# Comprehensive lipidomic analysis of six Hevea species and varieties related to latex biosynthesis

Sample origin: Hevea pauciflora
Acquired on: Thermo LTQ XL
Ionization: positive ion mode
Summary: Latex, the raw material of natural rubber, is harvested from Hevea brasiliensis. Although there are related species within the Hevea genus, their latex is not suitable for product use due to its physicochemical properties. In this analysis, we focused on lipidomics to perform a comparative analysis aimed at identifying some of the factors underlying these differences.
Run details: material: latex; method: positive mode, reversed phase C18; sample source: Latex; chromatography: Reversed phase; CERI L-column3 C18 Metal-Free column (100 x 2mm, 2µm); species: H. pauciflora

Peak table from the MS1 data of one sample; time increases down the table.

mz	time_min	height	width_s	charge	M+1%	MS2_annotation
705.6	27.08	1.0e5	15	1	48
969.8	27.08	8.6e4	15	-	-
897.8	27.08	6.2e4	15	-	-
445.4	27.08	4.8e4	15	-	-
395.4	27.08	4.6e4	19	-	-
945.7	27.08	3.3e4	11	-	-
485.4	27.08	3.2e4	15	-	-
1022.9	27.08	3.2e4	23	1	37
911.8	27.15	9.7e5	11	-	-
885.8	27.15	3.2e5	15	1	59
902.8	27.15	1.1e5	16	1	60
953.8	27.15	9.3e4	19	-	-
728.7	27.15	7.7e4	31	-	-
1498.4	27.15	3.7e4	23	-	-
907.7	27.15	3.5e4	16	-	-
912.8	27.21	9.4e5	16	1	32
928.8	27.21	5.5e5	20	1	62
933.7	27.21	1.7e5	16	1	61
949.7	27.21	1.2e5	20	1	71
1500.4	27.21	5.6e4	16	1	91
998.8	27.21	4.5e4	35	1	61
603.5	27.21	3.7e4	28	1	54
1490.4	27.21	3.2e4	16	1	72
955.8	27.21	3.0e4	16	-	-
714.6	27.21	1.0e4	20	-	-
409.4	27.28	1.3e4	20	-	-
911.8	27.34	6.1e5	16	-	-
796.7	27.34	2.7e4	20	1	59
848.8	27.41	3.2e4	20	1	54
822.8	27.41	2.1e4	24	-	-
1567.5	27.41	1.2e4	28	-	-
967.8	27.48	9.9e5	16	1	35
1012.9	27.48	5.2e5	16	1	70
900.8	27.48	2.4e5	20	1	59
397.4	27.48	1.3e5	20	1	27
874.8	27.48	1.2e5	16	1	56
989.8	27.48	9.1e4	16	1	73
1005.8	27.48	7.3e4	12	1	61
1573.4	27.48	4.4e4	16	1	128
1008.8	27.48	3.0e4	72	-	-
1441.4	27.48	2.5e4	24	-	-
601.5	27.48	2.3e4	12	-	-
1562.5	27.48	2.2e4	20	1	146
1439.5	27.48	1.9e4	20	-	-
905.8	27.48	1.8e4	24	-	-
1259.5	27.48	1.3e4	28	-	-
249.1	27.48	9.5e3	20	-	-
925.8	27.55	2.2e5	16	1	65
914.8	27.55	1.5e5	12	-	-
943.8	27.55	6.9e4	16	1	59
810.8	27.55	2.8e4	24	1	72
947.8	27.55	2.3e4	16	-	-
921.7	27.55	1.1e4	20	-	-
935.8	27.61	8.9e4	28	1	66
887.8	27.61	2.5e4	20	-	-
836.8	27.61	1.2e4	24	1	59
958.8	27.68	6.0e5	16	1	71
930.8	27.68	4.3e5	20	1	64
915.8	27.68	2.5e5	16	1	24
940.8	27.68	8.6e4	24	-	-
951.7	27.68	8.2e4	16	1	72
605.5	27.68	2.9e4	16	1	38
629.5	27.68	2.9e4	20	-	-
981.8	27.68	1.9e4	16	-	-
1512.5	27.68	1.8e4	12	1	108
341.1	27.68	8.9e3	48	-	-
894.8	27.74	4.8e4	12	1	63
792.2	27.74	2.0e4	139	-	-
922.8	27.74	1.7e4	20	1	79
824.8	27.81	5.2e4	20	1	58
850.8	27.81	4.0e4	24	1	52
551.5	27.81	2.0e4	28	1	42
1004.3	27.81	1.7e4	121	-	-
577.5	27.81	1.6e4	24	-	-
902.8	27.88	1.5e5	20	1	65	TG 54:3, C57H104O6 [M+NH4]+
876.8	27.88	7.6e4	16	1	56	TG 52:2, C55H102O6 [M+NH4]+
1588.5	27.88	2.7e4	16	1	84
1159.0	27.88	1.9e4	16	1	106
995.8	27.94	4.9e4	16	1	78
792.2	27.94	2.5e4	178	1	26
1040.9	27.94	2.5e4	16	1	78
728.7	28.01	6.1e4	93	-	-
1161.0	28.01	3.3e4	20	1	70
807.2	28.01	2.6e4	225	1	50
1003.3	28.01	2.3e4	132	-	-
838.8	28.01	2.1e4	28	1	56
697.2	28.01	1.7e4	132	1	57
954.8	28.01	1.7e4	16	-	-
685.6	28.01	1.6e4	52	-	-
866.8	28.01	1.1e4	49	1	42
1259.6	28.01	1.1e4	44	-	-
941.8	28.08	1.0e5	16	1	67
986.9	28.08	5.7e4	16	1	75
916.8	28.08	3.8e4	20	1	28
1080.3	28.08	1.3e4	241	-	-
791.2	28.15	3.5e4	234	-	-
789.2	28.15	9.1e3	81	1	57
904.8	28.21	7.2e4	20	1	62	TG 54:2, C57H106O6 [M+NH4]+
878.8	28.21	5.8e4	20	1	57	TG 52:1, C55H104O6 [M+NH4]+
852.8	28.21	2.9e4	44	1	63
933.9	28.21	2.3e4	32	-	-
716.2	28.21	1.3e4	222	-	-
579.5	28.28	1.0e4	40	-	-
1227.1	28.35	3.8e4	12	1	92
1229.1	28.48	8.0e4	16	1	83
1257.1	28.48	2.3e4	16	-	-
906.8	28.55	3.8e4	20	1	63
880.8	28.55	2.2e4	20	1	78
934.9	28.55	1.6e4	28	-	-
685.6	28.55	1.1e4	25	-	-
745.3	28.55	1.1e4	125	-	-
371.1	28.69	1.4e4	236	-	-
1295.1	28.75	5.1e4	12	1	108
1324.2	28.75	1.4e4	16	-	-
1297.1	28.82	1.1e5	16	1	91
715.2	28.82	2.5e4	210	-	-
1297.9	28.82	1.4e4	16	-	-
762.3	28.82	1.1e4	218	-	-
1325.2	28.89	2.7e4	16	1	99
908.9	28.89	2.0e4	37	1	63
1433.9	28.89	1.1e4	40	1	101
355.1	28.89	9.9e3	208	-	-
1371.9	28.96	1.7e4	24	1	91
980.8	28.96	1.5e4	40	-	-
1011.5	28.96	1.4e4	222	-	-
927.2	28.96	1.3e4	206	-	-
922.9	28.96	9.8e3	32	-	-
1507.9	29.02	1.7e4	20	-	-
1309.9	29.02	1.5e4	16	-	-
697.2	29.02	1.4e4	113	-	-
1259.6	29.02	1.3e4	159	-	-
223.1	29.02	9.2e3	170	-	-
683.6	29.09	8.6e4	93	-	-
1363.2	29.09	3.8e4	12	1	97
883.3	29.09	2.8e4	222	-	-
1446.9	29.09	2.0e4	16	-	-
1545.4	29.09	1.8e4	16	1	78
1447.4	29.09	1.8e4	12	-	-
1545.9	29.09	1.6e4	16	-	-
936.9	29.09	1.4e4	24	1	57
1346.9	29.09	1.3e4	16	-	-
1365.2	29.16	7.1e4	20	1	101
1482.9	29.16	2.6e4	12	-	-
1582.5	29.16	2.2e4	12	1	51
1581.9	29.16	1.9e4	12	1	86
1484.9	29.16	1.8e4	12	-	-
1393.2	29.16	1.8e4	20	1	104
1383.9	29.16	1.7e4	16	1	103
1006.9	29.16	1.2e4	24	-	-
1519.9	29.23	1.9e4	16	-	-
1421.4	29.23	1.8e4	16	1	93
1520.4	29.23	1.8e4	24	1	132
1420.9	29.23	1.8e4	12	1	92
1359.9	29.23	1.1e4	20	-	-
1557.9	29.29	3.8e4	12	1	47
1457.9	29.29	2.4e4	12	1	89
1558.4	29.29	2.2e4	20	1	45
1458.4	29.29	1.9e4	16	-	-
1494.9	29.29	1.7e4	12	1	139
1396.9	29.29	9.4e3	16	-	-
1594.5	29.36	2.9e4	24	1	87
1594.0	29.36	2.0e4	16	1	132
1495.4	29.36	2.0e4	16	-	-
1531.9	29.36	1.9e4	20	1	140
1531.4	29.36	1.3e4	16	-	-
1534.4	29.36	1.3e4	20	-	-
1593.5	29.36	1.1e4	16	-	-
1497.4	29.36	1.1e4	16	-	-
1569.9	29.43	2.4e4	12	-	-
1431.3	29.43	2.3e4	16	-	-
1570.4	29.43	2.2e4	12	-	-
1433.3	29.49	3.4e4	20	1	98
1170.1	29.49	1.4e4	20	-	-
1079.3	29.56	1.6e4	190	-	-
1538.4	29.56	1.0e4	24	-	-
1581.4	29.63	1.0e4	69	-	-
1003.3	29.76	2.3e4	109	-	-
1500.4	29.76	1.3e4	24	1	103
595.2	29.90	1.2e4	210	-	-
663.5	29.90	1.1e4	65	-	-
1004.3	30.03	1.8e4	162	-	-
1249.2	30.03	1.2e4	20	1	67
1568.4	30.03	9.9e3	16	-	-
928.2	30.10	1.0e4	138	-	-
745.3	30.24	1.0e4	96	-	-
884.3	30.51	1.9e4	229	-	-
519.2	31.03	1.1e4	25	-	-
1001.7	31.08	1.8e4	25	-	-
1002.7	31.20	1.3e4	8	-	-
468.8	31.42	3.2e4	4	-	-
513.8	31.42	1.7e4	4	-	-
408.8	31.42	1.6e4	4	-	-
573.9	31.42	1.2e4	7	-	-
404.8	31.42	1.2e4	11	-	-
